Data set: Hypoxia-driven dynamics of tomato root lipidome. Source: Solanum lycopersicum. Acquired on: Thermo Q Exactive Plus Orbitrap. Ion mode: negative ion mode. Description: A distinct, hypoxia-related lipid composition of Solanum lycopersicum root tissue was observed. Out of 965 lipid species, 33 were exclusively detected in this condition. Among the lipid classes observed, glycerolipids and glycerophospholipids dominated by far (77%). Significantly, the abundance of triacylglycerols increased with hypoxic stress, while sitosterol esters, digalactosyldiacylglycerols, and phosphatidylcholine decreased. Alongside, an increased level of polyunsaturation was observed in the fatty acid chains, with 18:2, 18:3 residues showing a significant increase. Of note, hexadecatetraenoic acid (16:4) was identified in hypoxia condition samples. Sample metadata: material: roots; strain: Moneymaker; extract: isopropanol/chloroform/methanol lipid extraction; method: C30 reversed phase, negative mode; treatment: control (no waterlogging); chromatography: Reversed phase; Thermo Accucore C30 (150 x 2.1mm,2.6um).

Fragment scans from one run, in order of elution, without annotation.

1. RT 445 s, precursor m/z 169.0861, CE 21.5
m/z 71.049;9.2  83.049;3.4  97.064;5.5  123.080;4.0  125.060;7.5  125.096;100.0  169.086;36.4

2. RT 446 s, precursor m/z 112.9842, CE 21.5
m/z 68.994;100.0  112.984;9.3

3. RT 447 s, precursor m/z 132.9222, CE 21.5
m/z 71.065;2.0  100.932;8.8  115.919;100.0  116.920;4.5  132.922;20.4

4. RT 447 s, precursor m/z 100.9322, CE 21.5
m/z 99.924;27.3  100.897;0.6  100.903;0.6  100.925;24.2  100.932;100.0  100.964;0.5

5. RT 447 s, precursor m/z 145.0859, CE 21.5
m/z 83.049;2.6  99.924;6.0  100.932;70.6  101.059;3.0  101.932;8.1  115.919;100.0  116.919;11.4  116.927;4.4  145.086;2.2

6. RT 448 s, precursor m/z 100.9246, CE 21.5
m/z 99.924;31.4  100.895;0.7  100.903;0.9  100.925;28.1  100.932;100.0  100.965;0.9

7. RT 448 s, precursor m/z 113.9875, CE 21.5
m/z 52.979;2.4  59.049;2.0  68.994;100.0  69.998;87.6  97.930;38.3  113.988;18.5

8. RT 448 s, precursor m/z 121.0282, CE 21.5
m/z 66.575;1.7  69.106;1.8  70.805;11.8  70.808;2.6  71.364;1.9  79.819;1.8  94.028;5.0  97.329;1.7  99.385;1.7  121.028;100.0

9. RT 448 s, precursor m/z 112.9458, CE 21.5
m/z 68.994;100.0

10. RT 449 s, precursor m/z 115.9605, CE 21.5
m/z 99.924;100.0  115.959;5.8

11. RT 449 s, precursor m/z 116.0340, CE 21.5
m/z 69.941;9.6  69.946;8.3  99.924;100.0  100.925;4.2

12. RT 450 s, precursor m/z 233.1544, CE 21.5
m/z 52.980;1.0  83.049;1.4  159.066;2.1  173.920;1.0  184.147;0.9  233.154;100.0
